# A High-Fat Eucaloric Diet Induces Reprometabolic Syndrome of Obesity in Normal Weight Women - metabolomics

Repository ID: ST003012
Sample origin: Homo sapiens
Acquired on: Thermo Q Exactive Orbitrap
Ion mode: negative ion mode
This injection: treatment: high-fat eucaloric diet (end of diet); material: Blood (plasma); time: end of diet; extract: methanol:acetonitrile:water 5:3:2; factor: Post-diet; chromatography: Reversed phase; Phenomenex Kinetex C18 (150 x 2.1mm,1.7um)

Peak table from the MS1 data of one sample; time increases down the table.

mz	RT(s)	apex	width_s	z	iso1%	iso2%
329.288	171	2.4e5	15	-	-	-
378.293	171	1.9e5	29	-	-	-
701.537	171	1.3e5	8	-	-	-
110.023	171	1.1e5	24	-	-	-
100.003	171	1.1e5	6	-	-	-
116.934	171	8.1e4	2	-	-	-
116.923	171	3.8e5	6	-	-	-
657.336	171	1.4e5	14	-	-	-
538.420	171	1.4e5	3	-	-	-
535.405	171	1.0e5	12	-	-	-
271.095	171	1.0e5	4	-	-	-
168.077	171	9.7e4	3	-	-	-
203.068	171	8.4e4	11	-	-	-
306.122	171	8.4e4	4	-	-	-
763.512	171	8.1e4	2	-	-	-
224.069	171	7.8e4	2	-	-	-
418.344	171	7.4e4	4	-	-	-
128.024	171	8.9e4	3	-	-	-
284.127	171	8.7e4	4	-	-	-
189.097	172	8.8e4	3	-	-	-
101.059	172	7.4e4	2	-	-	-
537.417	172	3.7e5	3	-	-	-
687.579	172	2.5e5	14	-	-	-
473.385	172	2.0e5	8	-	-	-
551.363	172	1.1e5	6	-	-	-
777.564	172	7.7e4	2	-	-	-
593.374	173	2.7e5	36	1	47	-
259.095	173	1.6e5	5	-	-	-
612.386	173	1.6e5	11	-	-	-
365.219	173	1.1e5	10	-	-	-
97.328	173	8.5e4	25	-	-	-
113.071	173	7.1e4	3	-	-	-
597.369	173	3.7e5	14	-	-	-
611.330	173	2.9e5	27	1	53	-
701.595	173	2.5e5	11	1	60	-
375.269	173	1.7e5	9	-	-	-
447.348	173	1.0e5	7	-	-	-
117.932	173	9.0e4	5	-	-	-
818.592	173	8.6e4	2	-	-	-
248.080	173	1.0e5	2	-	-	-
116.034	173	7.9e4	6	-	-	-
671.298	173	7.8e4	2	-	-	-
540.435	174	1.7e5	2	-	-	-
154.061	174	1.8e5	62	-	-	-
72.992	174	1.5e5	17	-	-	-
112.998	174	1.2e5	13	-	-	-
521.391	174	9.3e4	2	-	-	-
598.371	174	1.6e5	24	-	-	-
341.270	174	1.5e5	3	-	-	-
172.070	175	3.2e5	9	-	-	-
199.062	175	2.4e5	7	-	-	-
139.050	175	2.3e5	57	-	-	-
179.093	175	2.0e5	6	-	-	-
108.046	175	1.7e5	4	-	-	-
172.051	175	1.3e5	19	-	-	-
106.010	175	1.3e5	22	-	-	-
147.055	175	1.2e5	2	-	-	-
206.076	175	1.2e5	6	-	-	-
109.003	175	1.1e5	2	-	-	-
106.047	175	1.1e5	2	-	-	-
346.154	175	1.0e5	2	-	-	-
117.027	175	1.0e5	2	-	-	-
132.030	175	1.0e5	3	-	-	-
239.069	175	9.6e4	2	-	-	-
137.034	175	3.0e5	85	-	-	-
106.045	175	1.8e5	4	-	-	-
102.008	175	1.1e5	3	-	-	-
220.084	175	1.0e5	12	-	-	-
295.143	175	1.2e5	4	-	-	-
238.110	175	9.7e4	5	-	-	-
115.029	176	3.0e5	23	-	-	-
141.066	176	1.0e5	2	-	-	-
128.024	176	7.9e4	4	-	-	-
417.341	176	3.7e5	7	-	-	-
773.533	176	3.7e5	13	-	-	-
140.045	176	3.2e5	66	-	-	-
160.070	176	2.9e5	41	-	-	-
151.061	176	2.7e5	28	-	-	-
181.051	176	2.7e5	8	-	-	-
282.111	176	2.3e5	4	-	-	-
127.050	176	2.3e5	71	-	-	-
671.351	176	2.2e5	6	-	-	-
268.096	176	1.9e5	30	-	-	-
213.078	176	1.9e5	7	-	-	-
192.088	176	1.6e5	11	-	-	-
244.084	176	1.5e5	25	-	-	-
309.122	176	1.5e5	16	-	-	-
340.204	176	1.4e5	42	-	-	-
140.985	176	1.4e5	28	-	-	-
217.120	176	1.3e5	4	-	-	-
320.138	176	1.3e5	7	-	-	-
87.839	176	1.2e5	5	-	-	-
836.536	176	1.2e5	19	-	-	-
123.038	176	1.1e5	12	-	-	-
145.038	176	1.1e5	2	-	-	-
84.021	176	1.1e5	7	-	-	-
75.007	176	1.1e5	4	-	-	-
176.065	176	1.0e5	5	-	-	-
147.075	176	1.0e5	15	-	-	-
201.957	176	9.9e4	2	-	-	-
367.358	176	8.8e4	5	-	-	-
265.148	176	3.5e5	36	-	-	-
337.237	176	3.2e5	3	-	-	-
534.354	176	2.3e5	30	-	-	-
65.060	176	2.1e5	1	-	-	-
209.058	176	1.1e5	7	-	-	-
293.180	176	9.5e4	6	-	-	-
273.111	176	9.3e4	3	-	-	-
156.031	176	9.2e4	3	-	-	-
323.221	178	3.9e5	3	-	-	-
807.604	178	3.4e5	1	-	-	-
716.524	178	3.2e5	13	1	39	-
751.548	178	3.0e5	13	-	-	-
700.529	178	3.0e5	3	-	-	-
743.544	178	2.6e5	15	-	-	-
326.188	178	2.5e5	31	-	-	-
766.534	178	2.4e5	13	-	-	-
374.282	178	2.4e5	2	-	-	-
559.472	178	2.4e5	2	-	-	-
774.541	178	2.1e5	13	-	-	-
663.507	178	2.0e5	2	-	-	-
65.171	178	1.9e5	2	-	-	-
320.271	178	1.8e5	2	-	-	-
218.068	178	1.6e5	52	-	-	-
87.007	178	1.5e5	35	-	-	-
194.049	178	1.5e5	14	-	-	-
306.122	178	1.4e5	3	-	-	-
861.550	178	1.4e5	9	-	-	-
728.552	178	1.4e5	18	-	-	-
418.344	178	1.2e5	3	-	-	-
248.080	178	1.2e5	12	-	-	-
141.029	178	1.1e5	9	-	-	-
339.266	178	1.1e5	3	-	-	-
269.249	178	1.1e5	6	-	-	-
367.297	178	1.0e5	2	-	-	-
220.084	178	9.2e4	4	-	-	-
309.174	178	8.0e4	3	-	-	-
738.509	178	3.5e5	16	1	58	-
208.062	178	2.2e5	10	-	-	-
203.104	178	2.1e5	16	-	-	-
776.560	178	1.9e5	10	-	-	-
240.089	178	1.6e5	35	-	-	-
154.040	178	1.5e5	10	-	-	-
185.066	178	1.5e5	13	-	-	-
206.068	178	1.5e5	19	-	-	-
256.132	178	1.4e5	12	-	-	-
203.068	178	1.3e5	28	-	-	-
175.081	178	1.2e5	4	-	-	-
271.095	178	1.2e5	5	-	-	-
258.100	178	8.9e4	5	-	-	-
137.939	178	9.5e4	4	-	-	-
67.950	179	1.9e5	2	-	-	-
186.066	179	1.1e5	4	-	-	-
187.081	179	3.8e5	27	-	-	-
137.046	179	3.7e5	55	-	-	-
755.642	179	3.5e5	3	1	60	-
833.620	179	2.3e5	3	1	71	-
164.057	179	1.9e5	52	-	-	-
317.226	179	1.7e5	2	-	-	-
521.334	179	1.6e5	2	-	-	-
263.105	179	1.6e5	29	-	-	-
232.084	179	1.6e5	49	-	-	-
230.068	179	1.6e5	35	-	-	-
418.308	179	1.5e5	2	-	-	-
217.073	179	1.4e5	8	-	-	-
267.100	179	1.4e5	23	-	-	-
443.356	179	1.3e5	2	-	-	-
68.062	179	1.2e5	2	-	-	-
238.110	179	1.1e5	2	-	-	-
136.070	179	1.0e5	3	-	-	-
293.127	179	3.8e5	12	-	-	-
241.084	179	3.7e5	13	-	-	-
242.116	179	3.6e5	11	-	-	-
267.111	179	3.6e5	1	-	-	-
585.488	179	3.5e5	2	1	42	-
305.127	179	3.3e5	13	-	-	-
257.116	179	3.3e5	6	-	-	-
291.112	179	3.1e5	11	-	-	-
230.105	179	3.1e5	27	-	-	-
255.100	179	3.1e5	17	-	-	-
268.132	179	2.9e5	8	-	-	-
214.084	179	2.7e5	6	-	-	-
307.143	179	2.7e5	3	-	-	-
123.066	179	2.6e5	47	-	-	-
332.138	179	2.5e5	7	-	-	-
195.067	179	2.5e5	6	-	-	-
265.121	179	2.4e5	8	-	-	-
400.297	179	2.4e5	2	-	-	-
249.089	179	2.2e5	19	-	-	-
341.270	179	2.2e5	3	-	-	-
226.073	179	2.2e5	9	-	-	-
265.096	179	2.1e5	13	-	-	-
235.074	179	2.1e5	7	-	-	-
276.100	179	2.1e5	6	-	-	-
242.105	179	2.0e5	16	-	-	-
164.065	179	2.0e5	53	-	-	-
270.111	179	2.0e5	30	-	-	-
379.297	179	2.0e5	3	-	-	-
229.121	179	2.0e5	8	-	-	-
269.116	179	1.9e5	20	-	-	-
292.132	179	1.9e5	9	-	-	-
262.085	179	1.9e5	8	-	-	-
236.094	179	1.8e5	17	-	-	-
318.122	179	1.7e5	8	-	-	-
415.308	179	1.7e5	2	-	-	-
346.286	179	1.6e5	2	-	-	-
163.098	179	1.6e5	7	-	-	-
319.143	179	1.5e5	7	-	-	-
284.127	179	1.5e5	16	-	-	-
295.142	179	1.5e5	3	-	-	-
346.154	179	1.5e5	6	-	-	-
245.116	179	1.5e5	14	-	-	-
209.083	179	1.5e5	2	-	-	-
190.109	179	1.5e5	31	-	-	-
160.087	179	1.5e5	7	-	-	-
344.138	179	1.4e5	5	-	-	-
117.931	179	1.4e5	17	-	-	-
137.054	179	1.3e5	56	-	-	-
393.312	180	1.0e5	2	-	-	-
363.252	180	2.9e5	3	-	-	-
349.236	180	3.4e5	3	-	-	-
179.057	180	2.6e5	57	-	-	-
108.046	180	1.8e5	7	-	-	-
106.046	180	1.5e5	3	-	-	-
135.944	181	2.5e5	44	-	-	-
389.288	181	9.7e4	6	-	-	-
253.104	181	2.0e5	25	-	-	-
303.112	181	1.6e5	26	-	-	-
239.069	181	1.3e5	5	-	-	-
280.096	181	1.1e5	8	-	-	-
293.180	181	1.0e5	8	-	-	-
110.023	181	9.5e4	2	-	-	-
157.122	182	1.0e5	4	-	-	-
119.043	182	2.5e5	51	-	-	-
121.014	182	9.8e4	3	-	-	-
887.559	182	9.8e4	3	-	-	-
227.201	182	8.6e4	14	-	-	-
166.061	182	2.6e5	63	-	-	-
84.019	182	1.6e5	36	-	-	-
106.028	182	1.5e5	5	-	-	-
139.061	182	1.2e5	6	-	-	-
116.914	182	9.8e4	2	-	-	-
140.939	182	7.3e4	2	-	-	-
159.050	183	7.4e4	3	-	-	-
389.336	183	1.5e5	9	-	-	-
612.332	183	1.3e5	5	-	-	-
657.335	183	1.3e5	15	-	-	-
580.361	183	1.2e5	16	-	-	-
778.562	183	1.2e5	11	-	-	-
207.088	183	1.1e5	8	-	-	-
189.097	183	1.0e5	2	-	-	-
97.328	183	6.4e4	3	-	-	-
176.057	184	3.5e5	53	-	-	-
110.043	184	2.5e5	81	-	-	-
145.059	184	1.9e5	27	-	-	-
75.007	184	1.1e5	11	-	-	-
168.077	184	9.1e4	2	-	-	-
535.408	184	9.1e4	6	-	-	-
94.028	184	1.2e5	46	-	-	-
115.039	184	8.5e4	7	-	-	-
611.384	185	3.5e5	22	1	41	-
222.078	185	3.0e5	11	-	-	-
189.089	185	3.0e5	28	-	-	-
231.100	185	2.5e5	20	-	-	-
362.286	185	2.1e5	15	-	-	-
158.975	185	1.6e5	28	-	-	-
190.061	185	1.3e5	48	-	-	-
728.552	185	1.2e5	13	-	-	-
116.934	185	1.2e5	13	-	-	-
211.081	185	1.1e5	17	-	-	-
816.577	185	9.6e4	4	-	-	-
717.528	185	9.6e4	14	-	-	-
201.957	185	9.5e4	8	-	-	-
167.035	185	8.4e4	3	-	-	-
579.358	185	2.0e5	14	-	-	-
594.376	185	1.2e5	17	-	-	-
285.083	185	1.2e5	8	-	-	-
701.538	185	1.1e5	6	-	-	-
451.325	185	9.8e4	7	-	-	-
116.034	185	9.0e4	5	-	-	-
298.157	185	8.5e4	4	-	-	-
212.077	185	8.4e4	2	-	-	-
341.270	185	6.7e4	3	-	-	-
671.351	186	1.5e5	19	-	-	-
539.432	186	1.4e5	4	-	-	-
599.545	186	1.4e5	2	-	-	-
688.582	186	1.3e5	17	-	-	-
185.027	186	8.2e4	3	-	-	-
270.252	186	2.4e5	3	-	-	-
135.038	186	1.7e5	29	-	-	-
192.088	186	1.3e5	4	-	-	-
84.021	186	1.2e5	11	-	-	-
117.931	186	1.1e5	9	-	-	-
152.045	187	2.5e5	70	-	-	-
129.054	187	9.2e4	15	-	-	-
155.001	188	3.2e5	25	-	-	-
779.570	188	1.2e5	15	-	-	-
785.671	188	9.8e4	3	-	-	-
254.080	188	7.3e4	2	-	-	-
425.364	188	1.4e5	4	-	-	-
116.893	188	1.2e5	22	-	-	-
133.943	188	1.0e5	9	-	-	-
344.138	188	9.7e4	1	-	-	-
100.003	188	9.3e4	9	-	-	-
236.069	188	7.9e4	3	-	-	-
76.986	188	1.1e5	18	-	-	-
212.077	188	9.8e4	3	-	-	-
147.074	188	9.4e4	13	-	-	-
254.116	189	3.6e5	30	-	-	-
215.068	189	2.2e5	20	-	-	-
175.025	189	1.1e5	6	-	-	-
241.217	189	8.5e4	6	-	-	-
271.095	189	8.0e4	6	-	-	-
244.095	189	7.4e4	2	-	-	-
133.998	190	1.0e5	2	-	-	-
216.052	190	8.6e4	5	-	-	-
280.132	190	2.8e5	6	-	-	-
785.672	190	9.3e4	3	-	-	-
87.839	190	7.6e4	3	-	-	-
792.578	190	7.4e4	2	-	-	-
599.545	190	1.7e5	2	-	-	-
551.363	190	1.1e5	12	-	-	-
417.323	191	1.1e5	2	-	-	-
120.043	191	1.8e5	51	-	-	-
160.087	191	1.3e5	32	-	-	-
148.087	191	1.1e5	11	-	-	-
139.014	191	9.1e4	3	-	-	-
701.539	191	8.2e4	3	-	-	-
242.080	191	8.1e4	2	-	-	-
189.097	191	7.8e4	3	-	-	-
175.081	191	7.2e4	5	-	-	-
131.009	191	2.5e5	10	-	-	-
290.116	191	1.8e5	21	-	-	-
296.127	191	1.5e5	31	-	-	-
285.083	191	1.1e5	14	-	-	-
238.093	191	9.6e4	6	-	-	-
346.154	191	9.5e4	6	-	-	-
267.120	191	8.9e4	4	-	-	-
217.084	192	2.4e5	12	-	-	-
277.096	192	1.5e5	11	-	-	-
295.143	192	1.2e5	13	-	-	-
207.088	192	1.1e5	11	-	-	-
280.095	192	1.1e5	14	-	-	-
240.108	192	1.0e5	9	-	-	-
323.138	192	9.8e4	2	-	-	-
140.024	192	9.8e4	9	-	-	-
255.111	192	9.2e4	2	-	-	-
117.931	192	8.1e4	6	-	-	-
294.123	192	7.4e4	5	-	-	-
116.961	192	9.5e4	4	-	-	-
217.120	192	8.9e4	9	-	-	-
185.027	192	8.1e4	4	-	-	-
112.014	192	7.8e4	6	-	-	-
451.326	192	7.7e4	2	-	-	-
295.264	192	2.8e5	2	-	-	-
116.923	193	3.7e5	6	-	-	-
92.013	193	7.7e4	3	-	-	-
116.924	193	3.6e5	3	-	-	-
139.061	193	8.0e4	5	-	-	-
212.069	194	2.1e5	7	-	-	-
178.073	194	1.7e5	43	-	-	-
108.046	194	1.6e5	20	-	-	-
116.893	194	8.6e4	4	-	-	-
107.011	194	6.1e4	4	-	-	-
192.088	194	1.2e5	13	-	-	-
762.508	194	8.4e4	5	-	-	-
346.154	194	8.4e4	5	-	-	-
116.924	195	3.2e5	3	-	-	-
214.092	195	2.4e5	29	-	-	-
253.085	195	2.0e5	12	-	-	-
151.050	195	1.9e5	52	-	-	-
319.143	195	1.6e5	14	-	-	-
213.078	195	1.4e5	42	-	-	-
238.110	195	1.4e5	15	-	-	-
256.132	195	1.1e5	13	-	-	-
141.029	195	1.1e5	18	-	-	-
359.149	195	1.0e5	3	-	-	-
213.097	195	1.0e5	6	-	-	-
206.076	195	9.0e4	3	-	-	-
124.058	195	8.8e4	3	-	-	-
178.081	195	8.6e4	5	-	-	-
124.998	195	8.1e4	4	-	-	-
231.089	195	7.4e4	3	-	-	-
253.096	196	2.2e5	27	-	-	-
224.069	196	1.7e5	31	-	-	-
189.097	196	8.0e4	6	-	-	-
334.154	196	1.1e5	9	-	-	-
66.016	196	9.7e4	3	-	-	-
101.034	196	8.2e4	6	-	-	-
239.060	196	7.6e4	4	-	-	-
779.569	196	7.6e4	3	-	-	-
728.552	196	6.8e4	3	-	-	-
318.122	197	1.3e5	18	-	-	-
259.095	197	1.1e5	2	-	-	-
258.100	197	9.9e4	6	-	-	-
294.123	197	8.8e4	3	-	-	-
228.108	197	7.7e4	5	-	-	-
242.080	197	7.4e4	3	-	-	-
106.069	197	1.5e5	11	-	-	-
137.939	197	1.0e5	26	-	-	-
